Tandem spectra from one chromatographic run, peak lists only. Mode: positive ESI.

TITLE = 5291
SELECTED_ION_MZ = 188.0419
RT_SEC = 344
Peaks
46.0727  0.200
56.0468  0.200
58.0615  0.200
60.0802  0.400
69.0675  0.200
71.0756  0.200
72.0839  0.800
74.0262  0.200
82.0269  0.200
82.9996  0.400
84.0490  0.600
86.0983  0.600
98.9909  0.400
100.0761  0.800
111.0077  0.400
112.1151  0.200
114.0924  0.200
124.0381  0.200
125.0009  1.000
126.0701  0.200
130.0555  0.200
134.0476  0.171
138.0670  0.171
139.0446  0.171
140.0623  0.171
142.1239  0.400
142.9545  0.171
143.1242  0.171
144.1382  0.171
145.0490  0.171
149.8270  0.171
151.9209  0.171
154.0869  0.171
170.0737  0.200
171.1531  0.200
184.0763  0.200
END

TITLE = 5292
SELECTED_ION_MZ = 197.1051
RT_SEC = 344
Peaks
42.0357  0.024
68.0517  0.075
81.0459  0.024
83.0611  0.253
93.0480  0.146
95.0624  0.865
110.0724  1.000
134.0720  0.024
152.0872  0.044
END

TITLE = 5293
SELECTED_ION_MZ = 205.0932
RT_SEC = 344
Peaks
45.0341  0.069
60.0802  0.137
68.0505  0.069
70.0686  1.000
71.0472  0.069
74.0250  0.274
76.0421  0.069
83.0662  0.137
84.0876  0.069
85.0284  0.069
88.0721  0.069
93.0480  0.137
95.0638  0.343
98.0605  0.137
100.0719  0.069
106.0637  0.069
110.0709  0.480
115.0929  0.137
116.0704  0.274
117.0612  0.069
118.0715  0.137
118.9420  0.069
125.0072  0.069
132.0488  0.069
138.0670  0.069
142.0837  0.069
143.0772  0.069
143.8498  0.059
144.0623  0.069
144.8900  0.059
145.1015  0.059
146.0681  0.069
146.9356  0.059
152.0837  0.137
162.1320  0.069
188.0984  0.069
END

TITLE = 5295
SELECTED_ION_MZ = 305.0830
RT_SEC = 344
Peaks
62.9859  0.041
70.0709  0.020
95.0611  0.041
112.0898  0.061
120.0066  0.325
123.0633  0.020
124.0803  0.061
128.0042  0.020
128.9536  0.020
140.0706  0.020
145.0406  0.020
147.0583  0.041
148.0450  0.020
150.0627  0.082
152.0681  0.020
156.0820  0.041
158.0776  0.020
159.0279  0.020
164.0343  1.000
173.0373  0.020
175.1214  0.041
177.0273  0.020
180.0807  0.020
184.0401  0.020
185.0386  0.020
186.0302  0.020
191.0453  0.020
198.1122  0.020
199.0886  0.041
214.1048  0.041
226.1049  0.041
232.1164  0.041
241.1242  0.041
243.1339  0.041
259.1269  0.041
270.1019  0.061
END

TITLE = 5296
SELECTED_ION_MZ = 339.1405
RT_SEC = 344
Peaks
62.9837  0.061
82.0651  0.061
120.0158  0.061
129.0398  0.061
144.9509  0.061
150.0593  0.061
159.9970  0.121
164.0325  0.182
166.0492  0.061
182.9854  0.061
185.0692  0.061
195.0835  0.061
206.9478  0.052
207.2592  0.052
209.0699  0.052
209.1858  0.052
210.1300  0.052
211.1069  0.052
224.0871  0.061
230.1528  0.052
232.0928  0.052
234.0990  0.052
236.1051  0.052
237.2705  0.052
238.0028  0.052
238.9642  0.052
243.1229  0.061
252.1055  0.182
256.9754  0.121
264.0936  0.061
270.0950  0.061
282.1160  0.303
294.1842  0.061
309.1310  0.242
321.1229  0.061
339.1412  1.000
END

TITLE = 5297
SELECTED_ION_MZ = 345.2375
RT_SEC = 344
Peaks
70.0662  1.000
86.0983  0.245
88.0773  0.163
105.0011  0.245
112.0928  0.326
115.0899  0.163
140.0723  0.082
141.1038  0.163
141.9916  0.408
143.1226  0.082
146.8266  0.082
152.9776  0.082
155.0881  0.082
157.1108  0.163
159.9988  0.163
169.1037  0.163
172.1160  0.082
173.1002  0.163
174.9690  0.082
183.1318  0.534
185.1017  0.082
186.0206  0.082
187.1147  0.082
194.0289  0.163
204.0086  0.082
207.9619  0.082
211.1498  0.163
215.1363  0.163
228.1488  0.082
229.1391  0.245
239.0207  0.245
246.1718  0.326
253.1732  0.163
309.1310  0.163
328.2106  0.163
339.1464  0.163
END

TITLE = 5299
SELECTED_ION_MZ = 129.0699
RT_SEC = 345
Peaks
56.0531  0.170
66.0346  0.075
83.0637  1.000
END

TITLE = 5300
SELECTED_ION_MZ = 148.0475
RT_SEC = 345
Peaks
44.9813  0.025
46.9960  0.207
74.0081  1.000
83.0624  0.061
88.0233  0.069
102.0031  0.101
120.0143  0.033
END

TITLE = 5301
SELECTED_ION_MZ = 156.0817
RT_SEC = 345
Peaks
56.0500  0.104
68.0506  0.097
69.0454  0.022
70.0674  0.060
74.0057  0.074
81.0472  0.097
82.0524  0.207
83.0612  0.591
93.0481  0.306
95.0625  0.073
96.0571  0.340
110.0740  1.000
138.0935  0.054
END

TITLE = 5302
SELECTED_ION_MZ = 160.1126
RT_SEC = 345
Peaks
43.0293  0.141
53.0382  0.028
54.0346  0.028
54.8944  0.028
55.0549  0.368
56.0500  0.223
59.0498  0.141
60.0562  0.113
62.9837  0.085
68.0517  0.057
70.0686  0.057
70.9951  0.028
72.0828  0.085
73.0645  0.028
80.0508  0.057
81.0472  0.028
82.0677  0.141
83.0637  0.141
85.0129  0.028
86.0084  0.057
90.0922  0.028
93.0481  0.085
95.0735  0.028
96.0571  0.113
97.0750  0.028
98.0633  0.028
99.0595  0.028
100.0776  1.000
101.0642  0.113
110.0754  0.205
114.0970  0.085
117.8747  0.028
118.0594  0.028
125.0765  0.028
151.8482  0.028
160.1109  0.057
END

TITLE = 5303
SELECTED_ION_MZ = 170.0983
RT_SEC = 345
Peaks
56.0500  0.091
68.0506  0.081
81.0460  0.119
83.0624  0.447
95.0639  0.042
96.0709  0.286
97.0777  0.141
107.0633  0.025
109.0780  0.163
124.0898  1.000
125.0749  0.037
END

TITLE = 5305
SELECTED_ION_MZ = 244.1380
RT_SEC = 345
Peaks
70.0663  1.000
72.0828  0.020
84.0452  0.099
130.0540  0.156
147.0822  0.095
END

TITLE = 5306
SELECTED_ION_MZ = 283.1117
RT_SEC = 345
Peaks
68.0042  0.086
70.0651  1.000
80.9170  0.086
81.0498  0.173
100.0087  0.086
109.0457  0.086
114.9663  0.086
122.0754  0.173
123.0914  0.173
130.0524  0.086
134.1030  0.086
136.0663  0.086
138.0191  0.086
141.9900  0.500
144.0607  0.086
147.0805  0.173
151.1045  0.259
152.0370  0.173
155.0497  0.603
169.0655  0.086
180.0469  0.086
182.0400  0.086
187.0841  0.086
195.8637  0.074
197.2192  0.074
210.0812  0.086
212.0719  0.086
226.0861  0.086
237.1430  0.086
238.0918  0.346
248.0343  0.086
248.9270  0.086
249.0601  0.173
265.1660  0.086
266.0821  0.259
272.9435  0.086
END

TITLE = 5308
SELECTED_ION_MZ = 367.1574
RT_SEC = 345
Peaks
70.0663  0.077
116.0735  0.051
122.0738  0.473
127.0884  0.026
128.9536  0.102
151.0457  0.026
158.0989  0.026
164.0345  0.026
174.0353  0.026
175.1216  0.051
176.1497  0.051
177.1097  0.026
182.0684  0.168
190.0929  0.026
192.0822  0.026
203.0443  0.026
205.0619  0.026
206.0129  0.026
206.9681  0.026
210.0669  0.128
211.1009  0.026
212.9939  0.026
213.1355  0.077
218.0735  0.026
225.9889  0.026
228.0768  1.000
229.1116  0.026
231.0515  0.026
244.1629  0.051
246.0881  0.314
250.1347  0.051
250.9400  0.026
251.0869  0.026
270.1645  0.026
276.6968  0.026
296.1352  0.051
END

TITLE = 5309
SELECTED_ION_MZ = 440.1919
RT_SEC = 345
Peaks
97.0223  0.016
115.9176  0.016
122.0754  0.033
125.8651  0.016
126.0071  0.016
128.9632  0.016
148.1904  0.016
164.0237  0.016
176.1459  0.049
182.0741  0.016
195.0817  0.016
208.1059  0.016
209.1534  0.016
210.0690  0.049
212.1763  0.016
228.0747  0.082
231.9816  0.016
246.0903  0.033
252.1124  0.033
252.2976  0.016
261.0218  0.016
270.3123  0.016
277.0218  0.016
286.2337  0.016
293.1199  0.016
303.2122  0.016
308.0252  0.016
321.0475  0.033
339.1363  0.033
366.1533  0.065
378.1551  0.049
383.1646  0.033
396.1584  0.389
410.1939  0.033
422.1778  0.049
440.1912  1.000
END

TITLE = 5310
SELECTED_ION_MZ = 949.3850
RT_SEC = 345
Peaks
396.1612  0.010
440.2000  0.016
946.4068  0.006
949.3880  1.000
END

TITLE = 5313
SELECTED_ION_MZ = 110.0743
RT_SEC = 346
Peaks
41.9766  0.075
43.0431  0.087
44.9201  0.075
45.0615  0.075
46.9507  0.075
48.9111  0.075
49.0606  0.075
56.0521  0.348
60.0345  0.075
64.0197  0.075
66.0426  0.087
66.9548  0.075
68.0993  0.075
68.9182  0.075
69.0501  0.075
73.0236  0.075
74.9310  0.075
76.0140  0.075
77.9461  0.075
78.1001  0.075
79.8874  0.075
80.0571  0.075
81.0447  0.087
82.0549  0.174
83.0624  1.000
88.0312  0.075
89.8603  0.075
92.0490  0.075
93.0494  0.261
93.8796  0.075
94.0335  0.075
95.0447  0.075
98.0717  0.075
98.9099  0.075
102.0031  0.075
110.0725  0.174
END

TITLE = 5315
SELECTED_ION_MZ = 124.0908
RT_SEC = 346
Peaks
42.0348  1.000
56.0500  0.047
58.0658  0.022
68.0506  0.031
80.0508  0.022
81.0460  0.040
82.0549  0.044
83.0612  0.042
END

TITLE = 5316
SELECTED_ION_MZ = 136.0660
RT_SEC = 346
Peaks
40.0204  0.023
42.9519  0.023
44.0512  0.023
46.9950  0.023
48.9219  0.023
53.9984  0.023
55.0351  0.026
56.0500  0.026
65.0153  0.079
66.0346  0.023
67.0319  0.079
71.0934  0.023
74.0275  0.023
75.8988  0.023
77.0134  0.053
79.1093  0.023
81.0472  0.026
82.0422  0.079
83.0612  0.023
84.9054  0.023
85.8742  0.023
91.0606  0.053
92.0260  0.260
93.0630  0.026
94.0403  0.106
96.0682  0.023
98.9379  0.023
105.9147  0.023
107.0474  0.023
109.0120  0.079
110.9974  0.023
111.8846  0.023
113.9169  0.023
117.1373  0.023
119.0387  1.000
136.0663  0.776
END

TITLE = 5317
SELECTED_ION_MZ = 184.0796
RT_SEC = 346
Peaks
45.0332  0.096
56.0500  0.043
60.0835  0.141
71.0733  0.357
80.9764  0.032
82.9984  0.090
86.0971  0.868
98.9868  0.716
101.0105  0.076
104.1117  0.043
111.0078  0.032
119.0356  0.021
124.0287  0.021
125.0042  1.000
166.0693  0.043
END

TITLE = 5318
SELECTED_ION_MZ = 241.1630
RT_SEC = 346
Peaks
56.0500  0.016
58.0669  0.167
60.0791  0.032
63.9286  0.016
70.0639  0.016
71.0745  0.064
71.9504  0.016
78.9881  0.016
84.0851  0.180
85.0661  0.016
86.0984  0.220
96.9988  0.016
98.0981  0.032
98.9784  0.668
100.1156  0.016
104.1088  0.590
105.0804  0.016
106.9877  0.032
114.0655  0.016
115.9085  0.016
116.0811  0.016
116.9762  0.016
125.0026  0.080
126.0670  0.016
128.1092  0.080
132.9192  0.016
137.0106  0.064
149.0694  0.016
165.0006  0.032
166.0674  0.312
168.1130  0.032
184.0783  0.185
196.1057  0.112
213.1703  0.032
223.9863  0.048
241.1636  1.000
END

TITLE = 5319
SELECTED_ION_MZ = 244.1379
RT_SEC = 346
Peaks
70.0663  1.000
72.0839  0.029
84.0464  0.086
101.0741  0.024
130.0524  0.174
147.0788  0.081
END

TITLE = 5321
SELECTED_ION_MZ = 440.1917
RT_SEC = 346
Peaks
70.0627  0.013
74.8970  0.013
110.0592  0.013
162.0229  0.013
164.2109  0.013
174.1336  0.013
175.1290  0.013
185.0482  0.025
194.0584  0.013
195.0699  0.013
203.0624  0.038
209.1493  0.013
237.1603  0.013
242.0374  0.013
252.1101  0.025
268.0941  0.013
277.0125  0.025
281.7787  0.013
282.1091  0.013
285.1030  0.013
286.1029  0.013
287.1236  0.013
294.1361  0.013
300.0612  0.013
321.1181  0.025
331.0737  0.013
339.1414  0.038
352.0498  0.013
352.4375  0.013
365.1267  0.038
366.1479  0.038
378.1496  0.050
383.1619  0.050
396.1612  0.377
422.1894  0.038
440.1912  1.000
END

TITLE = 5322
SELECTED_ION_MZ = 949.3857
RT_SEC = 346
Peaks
440.1942  0.006
949.3880  1.000
END

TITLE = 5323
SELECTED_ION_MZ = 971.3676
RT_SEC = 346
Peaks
941.3508  0.007
949.3837  0.207
971.3729  1.000
END

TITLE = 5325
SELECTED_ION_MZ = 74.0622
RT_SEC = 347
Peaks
41.0034  0.286
42.0376  0.333
43.0219  0.333
44.0325  0.333
45.0332  0.667
46.0689  0.333
51.4939  0.333
51.9061  0.286
53.9034  0.286
54.0749  0.286
56.0499  0.667
57.0348  1.000
58.0411  0.286
58.5788  0.286
59.0368  0.333
59.2281  0.286
59.3590  0.286
60.0475  0.286
60.8934  0.286
61.2393  0.286
61.4374  0.286
62.3296  0.286
62.7798  0.286
63.5157  0.286
64.9348  0.286
65.4579  0.286
66.3822  0.286
67.0180  0.286
67.1849  0.286
69.7983  0.286
70.2605  0.286
74.0625  0.333
END

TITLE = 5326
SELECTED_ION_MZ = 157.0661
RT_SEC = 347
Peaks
41.0394  0.095
42.0430  0.082
43.0182  0.095
43.9374  0.082
44.0530  0.082
55.0309  0.095
56.0510  0.191
57.0571  0.095
66.0334  0.095
67.0491  0.095
68.0528  0.191
70.0415  0.191
71.9527  0.191
81.0535  0.095
82.0511  0.477
83.0611  1.000
84.0644  0.477
93.0467  0.191
94.0512  0.382
95.0638  0.095
96.0626  0.191
97.0611  0.191
98.0410  0.095
98.9784  0.286
110.0739  0.286
111.0773  0.911
112.0615  0.082
114.1255  0.082
114.8397  0.082
117.1525  0.082
118.9635  0.082
120.8316  0.082
121.0805  0.095
126.8382  0.082
129.0669  0.082
139.0960  0.286
END

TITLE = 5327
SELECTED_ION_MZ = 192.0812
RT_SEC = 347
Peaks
56.0499  0.250
58.9958  1.000
60.0791  0.250
74.0480  0.250
82.0689  0.500
84.0464  0.250
86.9952  0.250
91.0552  0.500
98.0661  0.250
100.0790  0.500
102.0924  0.500
104.9997  0.250
119.0555  0.250
121.8580  0.214
123.8581  0.214
124.0678  0.214
124.9287  0.214
126.0149  0.250
127.1565  0.214
128.0169  0.214
128.9232  0.214
129.0765  0.214
129.9930  0.214
131.9859  0.214
132.0941  0.214
132.9693  0.214
134.0703  0.214
134.8754  0.214
139.0960  0.214
143.1629  0.214
146.0766  0.250
147.0617  0.250
148.1151  0.214
149.1259  0.214
155.8012  0.250
174.1001  0.250
END

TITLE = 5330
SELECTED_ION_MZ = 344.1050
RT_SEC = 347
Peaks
70.0674  0.100
86.0996  0.204
98.9854  0.119
110.0739  0.043
112.0258  0.029
116.0750  0.029
120.0050  0.043
125.0764  0.014
128.9568  0.043
131.9665  0.014
138.0802  0.014
142.0871  0.014
153.0697  0.029
165.0691  0.029
169.0508  0.014
174.9987  0.014
183.1185  0.029
185.0825  0.014
193.0923  0.014
196.0721  0.029
197.0455  0.057
199.0569  0.014
201.1243  0.014
217.9862  0.043
225.0812  0.057
231.1047  0.043
241.0740  0.057
241.8755  0.029
247.1518  0.029
269.0682  0.265
280.0943  0.057
287.0853  0.029
298.0972  0.071
326.0957  0.315
327.1040  0.029
344.1025  1.000
END

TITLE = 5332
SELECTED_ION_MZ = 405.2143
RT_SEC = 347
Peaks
86.0983  0.136
101.0726  0.066
134.0524  0.033
143.1192  0.033
171.1237  0.033
185.0500  0.033
187.1513  1.000
191.0706  0.050
203.0562  0.050
215.1446  0.083
246.1233  0.033
365.1238  0.033
END

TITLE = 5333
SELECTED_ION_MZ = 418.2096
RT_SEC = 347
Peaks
70.0674  0.434
74.0625  0.057
76.0397  0.115
77.9684  0.057
127.0884  0.229
145.0626  0.115
155.0916  0.286
161.0957  0.115
171.0814  0.172
172.9061  0.057
173.1002  1.000
174.0463  0.115
184.0763  0.057
187.1493  0.172
189.0904  0.057
190.1354  0.057
204.1933  0.057
206.1015  0.057
210.0892  0.057
211.0150  0.057
213.0943  0.115
215.1425  0.057
217.1053  0.057
228.1106  0.115
230.1187  0.907
234.9469  0.057
240.0953  0.057
242.1203  0.057
247.9478  0.057
253.0950  0.057
269.2757  0.057
273.9729  0.057
276.1522  0.057
278.0448  0.057
317.1562  0.286
356.1751  0.115
END

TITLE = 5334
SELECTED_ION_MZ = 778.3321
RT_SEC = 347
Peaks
70.0450  0.007
120.0081  0.007
125.9076  0.007
173.0743  0.007
230.1251  0.013
234.0474  0.007
266.0155  0.007
387.1056  0.007
466.4630  0.006
470.8441  0.006
471.7014  0.006
537.0351  0.007
546.9255  0.006
549.3406  0.006
549.8348  0.006
553.8790  0.006
555.1465  0.006
556.4917  0.006
557.6892  0.006
558.5159  0.007
559.7222  0.006
560.4472  0.006
562.1386  0.006
592.3663  0.007
596.0147  0.007
598.3088  0.007
607.6817  0.007
612.0026  0.007
659.1269  0.007
662.7653  0.007
677.6858  0.007
691.4968  0.007
716.0314  0.007
760.3226  0.007
775.9140  0.013
778.3351  1.000
END

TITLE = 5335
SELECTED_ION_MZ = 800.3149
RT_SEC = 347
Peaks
205.1584  0.008
230.2872  0.008
285.0934  0.008
323.6766  0.008
390.1087  0.008
401.6737  0.008
463.1967  0.008
487.0986  0.008
510.0898  0.008
518.0430  0.008
542.5335  0.008
558.2734  0.008
561.9554  0.008
566.8065  0.008
575.4650  0.007
575.5796  0.007
580.0794  0.007
580.4518  0.007
580.7193  0.007
581.3731  0.007
585.0861  0.007
586.1574  0.007
618.5247  0.008
624.3860  0.008
678.0590  0.008
681.8776  0.008
702.1885  0.008
718.8057  0.008
730.5259  0.008
740.2977  0.008
741.1047  0.008
770.3144  0.025
778.3234  0.245
782.3041  0.017
797.8085  0.017
800.3113  1.000
END

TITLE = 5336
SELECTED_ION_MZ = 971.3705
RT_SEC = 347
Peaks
438.0293  0.005
570.4896  0.005
789.9326  0.005
800.3152  0.034
800.4345  0.005
941.4063  0.005
968.3568  0.008
971.3635  1.000
END

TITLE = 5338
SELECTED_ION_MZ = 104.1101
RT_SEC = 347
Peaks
41.0394  0.050
42.0111  0.021
43.0255  0.025
44.0511  0.223
45.0360  0.391
46.0670  0.021
47.0586  0.021
51.9892  0.021
52.9195  0.021
55.9794  0.021
58.0679  0.641
59.0789  0.050
59.9006  0.025
60.0823  1.000
60.9515  0.021
61.0832  0.021
62.9268  0.021
66.0025  0.021
72.0564  0.025
75.0880  0.021
76.0838  0.021
76.9603  0.021
79.9339  0.021
80.0621  0.021
81.9887  0.021
84.9429  0.021
85.9419  0.021
88.9062  0.021
90.0215  0.021
93.8890  0.021
96.0915  0.021
97.9033  0.021
98.0995  0.021
98.9336  0.021
104.1102  0.099
END

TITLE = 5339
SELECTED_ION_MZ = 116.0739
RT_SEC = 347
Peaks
68.0482  0.028
70.0662  1.000
END

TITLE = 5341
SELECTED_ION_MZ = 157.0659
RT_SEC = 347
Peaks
42.0330  0.079
43.0329  0.079
44.0670  0.068
45.9497  0.068
50.9527  0.068
55.0194  0.079
56.0510  0.316
57.0486  0.079
68.0528  0.079
69.0348  0.079
70.0686  0.158
70.9572  0.068
71.0697  0.158
71.9515  0.079
81.0447  0.068
82.0523  0.395
83.0637  0.316
84.0451  1.000
85.0284  0.158
93.0534  0.079
94.0539  0.316
95.0611  0.079
97.0666  0.158
98.9811  0.237
110.0739  0.237
111.0743  0.569
117.1007  0.068
119.0140  0.068
121.0372  0.079
122.1001  0.068
124.9931  0.068
127.1676  0.068
127.9056  0.068
139.1059  0.079
151.0715  0.079
155.1388  0.079
END

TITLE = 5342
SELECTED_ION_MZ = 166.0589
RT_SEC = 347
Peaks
40.0115  0.024
41.0421  0.024
42.0530  0.020
43.0200  0.024
46.0288  0.095
46.9930  0.024
56.0510  1.000
57.0359  0.047
61.0129  0.047
62.9926  0.024
65.0062  0.071
74.0250  0.752
75.0283  0.165
79.0542  0.047
82.9983  0.047
84.0013  0.071
85.0375  0.024
93.0765  0.047
98.9588  0.024
102.0583  0.071
103.0574  0.187
105.0501  0.024
107.0502  0.024
111.0669  0.024
112.0050  0.047
120.0820  0.200
121.0356  0.020
122.0008  0.020
123.0851  0.020
124.0208  0.020
125.0921  0.020
131.0269  0.020
133.1071  0.020
136.9611  0.024
148.0740  0.024
149.0298  0.047
END

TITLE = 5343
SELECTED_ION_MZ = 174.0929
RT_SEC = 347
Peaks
41.0403  0.053
43.0311  0.026
44.0120  0.026
45.0388  0.026
53.9365  0.026
54.9871  0.026
56.0510  0.169
57.0337  0.026
58.0668  0.079
60.0551  0.026
68.0505  0.314
70.0662  0.132
71.0555  0.026
74.0250  0.106
83.0662  0.106
84.0451  1.000
85.0284  0.053
86.0605  0.026
87.0516  0.026
96.0447  0.026
97.0458  0.026
98.9853  0.053
101.0175  0.079
102.0612  0.026
111.0566  0.106
112.0436  0.053
113.0381  0.026
114.0624  0.053
115.0401  0.026
120.0912  0.026
124.9114  0.026
128.1123  0.053
130.0523  0.106
132.9094  0.026
149.0590  0.026
157.0668  0.053
END

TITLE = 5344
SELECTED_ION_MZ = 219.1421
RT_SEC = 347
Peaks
56.0531  0.024
70.0662  0.024
84.0838  1.000
85.0660  0.032
90.0575  0.024
98.9755  0.024
129.1036  0.117
130.0923  0.045
END

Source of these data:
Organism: Homo sapiens
Acquired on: ABI Sciex 6600 TripleTOF
Preparation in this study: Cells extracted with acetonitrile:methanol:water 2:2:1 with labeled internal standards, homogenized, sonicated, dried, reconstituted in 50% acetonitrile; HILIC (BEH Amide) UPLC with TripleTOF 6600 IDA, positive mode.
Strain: MCF-7
Genotype: YEATS8 knockdown
Material: breast cancer cells
Sample: sample source: MCF-7 cell
Project: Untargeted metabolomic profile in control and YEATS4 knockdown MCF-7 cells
